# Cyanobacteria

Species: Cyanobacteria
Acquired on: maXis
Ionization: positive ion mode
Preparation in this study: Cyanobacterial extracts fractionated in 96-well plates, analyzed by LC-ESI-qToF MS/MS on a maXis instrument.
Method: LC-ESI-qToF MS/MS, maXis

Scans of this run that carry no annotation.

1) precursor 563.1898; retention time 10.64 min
mz: [535.269,435.254,226.950,362.928,517.253,535.302,447.218,536.270,536.304,507.275,430.917,434.241,561.391,448.212,461.233,158.966,547.330,433.197,419.227,462.234,474.247,434.202]
intensity: [100,90,86,63,59,53,49,46,44,43,41,41,40,36,32,29,26,26,25,25,24,24]

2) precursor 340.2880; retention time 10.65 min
mz: [88.074,175.143,327.207,317.065,158.152,265.218,301.149,301.204]
intensity: [100,88,88,74,71,66,60,60]

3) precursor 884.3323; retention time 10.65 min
mz: [709.376,881.555,522.603,815.557,862.498,165.095,882.604,113.872,521.425,381.315,576.868,258.227,469.322,174.938,239.201,747.510,511.923,574.323,135.009,270.995,430.898,546.529]
intensity: [100,61,61,46,43,42,42,39,38,36,35,34,34,34,34,34,33,33,32,32,32,32]

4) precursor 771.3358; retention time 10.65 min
mz: [226.948,498.897,362.927,566.893,158.961,702.852,430.910,767.528,573.689,769.510,111.118,634.864,768.481,158.941,139.083,768.679,728.892,259.914,506.982,727.040,332.190,522.594]
intensity: [100,79,67,66,47,40,38,35,32,32,31,31,31,29,26,26,25,24,24,24,23,23]

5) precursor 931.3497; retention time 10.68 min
mz: [508.574,693.287,388.853,884.505,509.594,692.850,522.600,520.233,694.295,508.336,472.911,507.307,883.489,239.817,573.465,901.535,913.866,521.257,351.151,477.100,632.215,343.066]
intensity: [100,80,74,73,68,64,61,60,57,56,48,48,48,47,47,47,47,46,45,44,44,43]

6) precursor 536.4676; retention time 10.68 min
mz: [265.960,160.972,469.921,482.513,428.283,470.378,282.286,285.295,534.355,281.231,346.180,254.280,256.292,300.957,268.305,342.274,467.285,271.109,287.795,506.691,519.151,284.326]
intensity: [100,54,50,50,49,47,45,45,45,44,44,42,42,42,41,40,40,39,39,39,39,38]

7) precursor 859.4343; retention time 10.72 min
mz: [441.296,442.301,443.303,226.950,315.153,173.022,444.302,449.264,719.836,243.946,855.506,442.449,197.103,483.331,635.337,818.626,441.374,297.222,507.310,533.260,484.338,720.883]
intensity: [100,30,5,3,2,2,2,2,2,2,2,1,1,1,1,1,1,1,1,1,1,1]

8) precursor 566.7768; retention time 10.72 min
mz: [362.922,564.325,294.943,430.913,226.952,563.299,158.964,296.924,481.269,221.199,431.919,520.587,533.379,292.956,506.565,283.324,499.226,168.111,420.230,520.553,564.590,227.200]
intensity: [100,53,49,44,43,37,33,28,28,25,25,23,23,22,21,21,21,20,20,20,20,20]

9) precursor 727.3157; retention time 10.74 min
mz: [685.435,725.409,654.946,448.286,641.012,705.486,227.956,136.118,167.966,226.954,406.962,173.019,558.855,294.928,453.255,590.134,725.536,253.111,448.248,305.168,311.224,455.277]
intensity: [100,58,54,50,47,43,42,41,40,40,39,38,38,38,38,36,36,35,35,34,34,34]

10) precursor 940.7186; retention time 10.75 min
mz: [522.595,523.600,524.608,226.952,520.578,896.439,694.309,901.523,379.910,265.964,513.347,522.323,608.248,770.822,809.322,522.669,373.008,521.362,448.939,163.105,537.948,899.465]
intensity: [100,63,14,14,13,12,10,10,10,8,8,8,8,8,8,7,7,7,7,7,7,7]

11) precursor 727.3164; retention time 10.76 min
mz: [685.431,226.951,311.246,441.299,592.810,724.515,725.436,725.573,362.941,178.110,87.041,274.142,313.229,317.931,217.117,306.893,439.295,216.929,701.832,706.528,257.192,309.217]
intensity: [100,98,67,61,60,59,54,50,49,47,46,45,43,42,41,41,41,40,40,39,37,37]

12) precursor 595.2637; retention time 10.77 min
mz: [525.288,441.312,398.322,184.893,156.074,142.049,344.229,175.078,173.075,297.095,311.288,362.931,158.966,495.756,556.450,565.328,197.965,322.863,327.255,579.605,283.260,331.165]
intensity: [100,52,46,44,43,42,40,38,37,36,36,35,35,35,35,35,34,34,34,34,33,33]

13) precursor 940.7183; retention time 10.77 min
mz: [522.596,523.599,900.533,226.952,874.566,566.890,265.960,525.608,770.873,937.596,520.579,503.241,901.539,129.987,342.168,461.309,873.546,608.233,897.452,330.227,523.336,256.962]
intensity: [100,56,12,12,8,8,7,7,7,7,6,6,6,5,5,5,5,5,5,5,5,5]

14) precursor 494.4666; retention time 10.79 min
mz: [226.951,492.550,227.123,491.294,294.937,492.295,244.213,362.919,359.867,446.191,212.236,449.256,489.806,340.022,455.133,158.962,455.325,116.949,130.975,311.296,395.218,471.786]
intensity: [100,50,26,25,18,17,16,16,14,14,13,13,12,12,12,11,11,11,11,11,11,11]

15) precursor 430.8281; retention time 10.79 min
mz: [226.950,429.313,311.296,158.964,149.024,252.880,347.333,415.253,184.887,309.203,271.169,294.950,312.174,428.729,227.956,362.924,177.116,390.388,429.168,411.268,152.845,383.885]
intensity: [100,22,15,11,9,8,8,8,7,7,7,7,7,7,7,7,6,6,6,6,6,6]

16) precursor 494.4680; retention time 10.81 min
mz: [226.951,492.551,491.294,158.963,227.122,362.924,283.260,352.906,294.935,323.189,131.035,353.277,449.251,427.231,444.225,492.267,159.888,285.828,345.182,492.827,170.997,291.113]
intensity: [100,42,40,26,26,20,20,19,19,18,18,18,17,16,16,16,15,15,15,15,15,14]

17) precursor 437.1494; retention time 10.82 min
mz: [393.286,434.286,435.284,189.000,148.003,180.888,300.894,434.408,435.362,301.170,201.158,321.874,389.849,320.860,252.875,393.207,319.227,216.920,357.218,372.151,381.249,360.316]
intensity: [100,99,97,73,68,66,66,66,64,61,58,57,57,54,53,53,51,50,50,50,50,47]

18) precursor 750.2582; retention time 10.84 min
mz: [709.380,711.378,710.382,712.380,713.384,695.356,693.346,746.859,653.326,747.526,333.170,226.949,694.350,696.358,746.565,333.066,748.491,748.550,331.222,709.188]
intensity: [100,45,39,20,3,3,3,2,2,2,2,1,1,1,1,1,1,1,1,1]

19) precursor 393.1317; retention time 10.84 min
mz: [390.260,317.168,305.877,158.964,309.178,160.122,324.951,391.272,161.098,377.262,129.984,306.880,217.169,123.117,243.119,229.120,251.133]
intensity: [100,63,62,59,57,56,56,55,54,50,49,46,45,44,44,43,43]

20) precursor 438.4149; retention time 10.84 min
mz: [419.358,91.055,421.426,393.326,204.092,435.288,271.149,247.057,418.067,218.082,145.108,184.881,357.139,434.267,214.244,371.157,377.699,436.303]
intensity: [100,98,98,95,80,79,77,75,75,73,71,70,70,68,64,64,63,50]

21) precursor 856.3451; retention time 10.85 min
mz: [441.297,442.298,438.502,226.949,439.509,362.922,175.033,275.243,443.309,854.572,165.014,336.937,107.089,853.581,158.967,457.287,739.817,770.842,252.870,430.849,446.808,519.274]
intensity: [100,31,9,5,5,5,5,4,4,3,3,3,3,3,3,3,3,3,3,3,3,3]

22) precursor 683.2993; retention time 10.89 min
mz: [681.395,613.348,430.907,407.289,279.236,409.311,680.961,228.955,643.039,284.182,681.345,151.076,533.039,605.919,331.171,399.220,435.354,560.361,513.306,263.119,498.903,589.129]
intensity: [100,90,76,70,67,67,67,66,66,65,65,61,61,61,57,57,57,57,56,54,54,52]

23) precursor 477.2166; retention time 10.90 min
mz: [474.346,453.288,474.106,343.140,475.245,153.051,474.301,272.980,437.258,228.263,475.420,433.286,411.890,204.069,296.903,428.032,429.282,271.054,179.033,474.800,256.299,293.161]
intensity: [100,98,97,93,93,89,89,86,81,79,79,75,74,70,68,68,68,67,65,65,63,63]

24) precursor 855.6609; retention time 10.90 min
mz: [441.297,442.300,438.499,226.949,439.510,362.925,491.339,142.162,853.526,853.591,786.072,158.964,440.338,446.350,433.227,469.922,808.659,128.153,218.088,431.932,533.425,855.654]
intensity: [100,20,14,10,5,5,5,5,5,4,4,4,4,4,4,4,4,4,4,4,4,4]

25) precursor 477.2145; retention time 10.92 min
mz: [475.284,475.320,372.177,228.226,474.514,228.271,475.093,179.054,265.176,269.996,209.033,217.096,475.406,337.151,338.134,393.337,127.147,234.954,308.171,475.495,371.153,133.081]
intensity: [100,58,54,52,50,48,47,46,45,45,43,43,42,41,41,41,40,40,40,40,38,37]

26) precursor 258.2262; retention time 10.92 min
mz: [256.301,84.047,225.108,220.114,214.247,253.171,256.263]
intensity: [100,68,68,55,54,51,43]

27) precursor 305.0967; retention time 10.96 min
mz: [303.099,303.141,249.008,303.238,129.991,261.131,239.124,55.917,289.211]
intensity: [100,58,41,39,38,36,33,27,26]

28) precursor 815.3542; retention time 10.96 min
mz: [785.528,211.075,158.961,226.948,362.930,151.132,447.216,541.826,743.576,812.509,125.110,257.102,512.258,438.489,421.103,371.153,447.700,456.325,613.351,682.992,135.004,502.904]
intensity: [100,84,83,77,77,74,74,73,71,70,62,61,61,60,58,55,55,53,53,53,52,52]

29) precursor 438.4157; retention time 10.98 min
mz: [436.331,361.094,204.120,132.027,371.162,354.189,186.220,436.377,214.249,113.137,242.286,394.067,341.398,237.027,313.256,203.895,389.804,435.286,307.678,325.169,348.259,391.381]
intensity: [100,93,79,77,77,75,70,70,68,67,67,67,63,62,62,60,60,60,59,59,59,59]

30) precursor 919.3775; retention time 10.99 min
mz: [591.259,917.578,679.312,645.257,579.265,677.285,592.256,531.232,447.245,532.237,607.283,593.267,885.544,659.274,639.276,678.298,519.230,455.291,560.226,640.292,856.492,504.263]
intensity: [100,26,18,17,16,16,16,15,14,14,13,13,13,12,11,11,11,10,10,10,10,10]

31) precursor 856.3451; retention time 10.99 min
mz: [441.295,438.499,226.949,854.583,540.261,439.503,339.977,555.256,853.514,128.148,379.921,443.310,442.296,285.215,270.979,575.357,469.286,133.977,243.941,469.920,333.997,497.257]
intensity: [100,62,30,25,22,19,18,16,16,16,15,15,14,13,12,12,12,12,12,12,11,11]

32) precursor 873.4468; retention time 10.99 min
mz: [441.293,455.310,442.299,456.316,226.950,455.264,438.504,443.296,265.966,432.911,264.923,869.584,695.271,807.508,228.112,292.203,474.313,152.068,176.066,439.511,471.124,437.227]
intensity: [100,76,46,23,21,19,18,13,11,11,11,11,10,10,9,9,9,9,9,9,9,9]

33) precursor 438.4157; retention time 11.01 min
mz: [436.285,214.245,242.288,215.252,416.806,373.265,270.975,435.337,115.050,435.221,407.206,293.181,315.169,365.760,436.229,368.991,371.150]
intensity: [100,99,80,69,59,54,52,52,50,49,47,43,42,42,42,41,35]

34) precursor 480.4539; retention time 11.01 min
mz: [441.296,478.283,242.287,477.313,256.301,442.298,478.314,209.048,312.325,270.307,343.221,153.048,141.164,275.190,296.896,367.158,175.953,289.262,403.305,349.178,256.271,213.008]
intensity: [100,27,25,18,17,16,13,12,11,11,11,11,10,10,10,10,9,9,9,9,9,8]

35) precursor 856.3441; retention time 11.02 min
mz: [441.294,226.950,447.247,438.502,442.300,439.495,853.532,853.640,854.581,265.964,389.271,813.600,465.257,540.270,635.873,653.231,283.052,624.425,147.077,336.935,362.931,815.491]
intensity: [100,43,40,39,25,22,14,12,12,11,10,10,10,10,10,10,9,9,9,9,9,9]

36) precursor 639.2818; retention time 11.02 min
mz: [569.313,283.263,226.951,439.165,505.102,294.938,300.974,214.151,284.930,635.427,200.950,206.081,301.177,207.093,448.290,608.389,156.069,135.002,555.206,636.651,371.157,405.265]
intensity: [100,79,72,65,65,63,63,57,57,56,55,53,53,51,51,51,49,48,47,47,46,46]

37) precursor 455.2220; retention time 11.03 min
mz: [253.874,453.239,455.225,453.293,175.011,419.239,403.304,453.499,156.077,330.165,439.348,134.997,289.083,389.216,452.221,191.142,230.115,148.931,331.319,453.202]
intensity: [100,100,95,77,74,74,70,70,69,66,66,62,61,61,61,59,59,57,57,41]

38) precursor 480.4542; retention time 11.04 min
mz: [441.295,478.327,477.235,209.039,442.301,268.948,444.237,270.317,323.138,451.374,58.062,254.286,256.302,272.326,345.976,443.310,461.300,217.075,222.934,159.119,478.561,384.465]
intensity: [100,17,15,14,14,13,13,13,13,13,12,12,12,11,11,11,11,11,11,10,10,10]

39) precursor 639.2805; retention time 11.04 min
mz: [569.300,283.262,301.183,226.957,301.214,447.279,289.090,436.933,317.203,337.132,504.932,637.292,158.961,259.116,620.443,300.973,227.953,231.055,441.511,566.879,284.265,381.202]
intensity: [100,48,30,26,26,23,22,22,22,22,22,22,21,21,21,20,20,20,20,20,19,19]

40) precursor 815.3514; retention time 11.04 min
mz: [498.927,777.507,159.029,399.208,503.266,210.119,260.913,430.915,439.505,501.428,813.523,811.578,438.500,677.113,678.797,369.189,544.924,543.328,714.145,681.069,729.402,813.622]
intensity: [100,100,93,90,90,85,85,77,77,75,72,71,69,69,69,67,67,66,66,64,64,64]

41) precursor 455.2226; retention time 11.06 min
mz: [453.210,320.862,315.162,321.870,199.176,413.261,257.061,453.305,451.512,441.316,346.817,424.278,352.284,394.289,155.141,259.078,218.070,203.075,281.134,409.776,352.110,411.110]
intensity: [100,67,47,38,36,36,34,34,30,30,29,29,28,28,28,28,27,27,27,27,26,26]

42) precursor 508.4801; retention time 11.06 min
mz: [441.297,506.571,257.307,371.160,499.359,256.300,442.304,270.309,506.776,506.257,200.098,465.184,284.339,506.531,447.797,259.110,438.246,466.313,226.950,367.112,465.364,498.514]
intensity: [100,77,66,44,41,40,39,36,35,33,33,33,31,31,31,30,30,29,29,29,29,29]

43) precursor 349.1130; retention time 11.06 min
mz: [218.173,347.168,215.048,275.114,244.915,216.920,347.214,158.966,129.989,347.131]
intensity: [100,100,65,60,57,51,49,45,44,37]

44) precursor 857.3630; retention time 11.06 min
mz: [441.295,438.504,447.249,439.509,855.577,448.251,854.549,158.961,226.950,427.272,173.022,442.298,173.082,718.400,430.908,523.280,379.920,719.840,854.595,175.960,362.914,854.931]
intensity: [100,64,52,37,25,22,17,15,15,15,14,14,13,13,11,11,11,10,10,10,10,10]

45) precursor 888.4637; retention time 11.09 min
mz: [455.311,456.315,885.531,226.950,886.678,457.312,403.268,522.589,606.270,199.091,498.887,466.522,262.110,525.248,158.963,454.555,614.324,885.516,523.614,218.920,453.783,487.394]
intensity: [100,31,12,10,10,10,9,8,8,8,8,7,7,7,7,7,7,7,7,6,6,6]

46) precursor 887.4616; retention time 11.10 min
mz: [455.310,456.314,226.951,457.318,457.270,522.602,469.290,523.613,885.512,458.301,441.293,455.388,471.288,158.959,885.359,216.925,438.507,885.316,171.113,386.335,885.667,394.979]
intensity: [100,34,10,10,10,7,6,5,5,5,5,5,4,4,4,4,4,4,4,4,4,3]

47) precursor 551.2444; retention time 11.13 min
mz: [254.282,481.257,482.261,187.101,548.587,503.241,208.114,204.080,464.540,529.296,98.984,134.997,549.373,287.147,246.131,501.285,240.263,462.989,491.444,265.253,122.097,465.235]
intensity: [100,77,74,70,64,55,52,51,50,50,49,49,47,46,45,43,42,42,42,41,41,41]

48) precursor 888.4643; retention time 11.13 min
mz: [455.310,456.319,226.946,757.589,885.349,886.310,886.516,434.901,239.164,605.276,534.381,884.552,885.550,885.514,362.888,611.302,97.099,381.035,461.292,58.024,151.149,426.271]
intensity: [100,40,15,8,8,7,7,6,6,6,6,6,6,6,5,5,5,5,5,5,5,5]

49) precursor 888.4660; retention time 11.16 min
mz: [455.176,456.179,885.294,885.247,886.248,430.787,457.187,757.371,522.445,845.221,243.862,852.271,315.099,423.131,758.382,610.068,200.799,561.739,885.392,231.010,491.134,494.429]
intensity: [100,23,19,16,10,8,7,7,6,6,5,5,5,5,5,5,5,5,5,5,5,5]

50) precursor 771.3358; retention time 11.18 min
mz: [566.549,226.815,430.657,634.487,498.600,769.080,255.064,337.918,215.010,351.020,601.397,446.982,358.969,731.164,439.061,227.814,401.699,462.995,158.866,281.049,301.908,122.020]
intensity: [100,90,82,53,46,35,34,33,31,29,29,27,27,27,25,25,25,25,24,24,24,24]

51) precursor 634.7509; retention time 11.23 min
mz: [226.884,430.778,362.814,158.914,633.246,294.851,632.334,243.114,363.823,495.117,173.074,551.691,333.853,631.334,129.947,291.140,496.690,432.781,567.130,174.943,615.301,93.035]
intensity: [100,80,44,34,31,27,25,25,22,20,19,19,19,19,18,18,17,17,17,17,17,16]

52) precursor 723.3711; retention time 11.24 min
mz: [226.878,721.304,685.226,719.287,456.702,686.214,302.118,720.277,719.342,719.598,312.870,589.233,243.873,331.125,361.136,681.362,723.380,177.030,550.169,365.181,244.064,298.821]
intensity: [100,100,56,47,39,38,37,36,33,32,30,28,28,27,27,27,27,26,25,24,23,23]

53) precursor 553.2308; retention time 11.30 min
mz: [497.277,498.279,551.351,550.623,499.281,441.219,551.631,482.250,515.287,550.325,500.281,497.550,127.029,210.116,385.147,519.299,185.130,389.152,496.826,536.396,519.816,130.159]
intensity: [100,33,30,8,7,6,6,5,4,4,3,2,2,2,2,2,2,2,2,2,2,2]

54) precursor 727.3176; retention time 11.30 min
mz: [455.272,685.426,226.940,686.436,265.953,121.066,725.534,723.501,311.194,681.530,306.099,417.147,158.986,252.882,269.195,311.148,656.538,687.454,149.118,414.307,469.239,642.366]
intensity: [100,86,83,73,68,60,57,55,54,53,52,52,51,51,50,50,49,49,48,48,47,47]

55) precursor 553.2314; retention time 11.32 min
mz: [551.352,497.278,550.623,498.281,226.957,441.211,385.147,551.625,229.072,492.535,112.049,550.292,228.274,285.105,141.083,271.149,464.501,483.139,551.446,154.159,245.106,287.148]
intensity: [100,94,33,30,16,14,13,13,12,12,11,10,10,10,9,9,9,9,9,9,9,9]

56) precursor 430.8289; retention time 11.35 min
mz: [226.886,158.917,429.196,311.208,429.049,227.888,129.945,183.061,90.948,197.917,134.062,424.116,374.155,412.059,429.300,293.094,391.991,428.130,148.980,228.896,386.880,294.848]
intensity: [100,19,18,9,9,7,7,6,5,5,5,5,4,4,4,4,4,4,4,4,4,4]

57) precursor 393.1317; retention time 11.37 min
mz: [289.095,391.090,390.216,178.041,158.921,195.063,390.152,226.891,311.083,107.943,391.153,320.191,346.688,328.129]
intensity: [100,98,94,92,90,90,90,88,86,78,78,74,72,70]

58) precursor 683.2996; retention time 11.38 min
mz: [642.576,425.165,320.156,362.827,238.072,200.891,253.009,614.154,185.102,107.932,226.885,617.182,440.813,579.414,635.149,613.158,219.064,457.149,640.239,242.073,646.794,252.810]
intensity: [100,98,95,95,91,88,88,88,86,82,81,81,79,79,79,74,72,72,72,70,70,68]

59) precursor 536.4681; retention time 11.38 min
mz: [284.211,265.881,534.197,226.879,406.195,222.063,129.952,420.672,396.961,442.820,147.018,489.662,533.210,533.704,318.698,493.402,401.828,453.650,312.284,469.174,532.712,354.271]
intensity: [100,68,60,51,49,46,43,40,40,39,38,38,38,38,37,37,35,35,34,34,34,34]

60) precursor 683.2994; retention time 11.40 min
mz: [457.300,393.282,649.511,613.332,150.121,551.317,305.095,467.311,474.245,265.108,612.963,215.028,213.069,209.039,494.549,185.881,441.345,681.580,305.147,200.109,413.264,616.490]
intensity: [100,89,87,84,81,81,76,74,71,70,69,67,66,64,64,63,63,61,60,59,59,59]
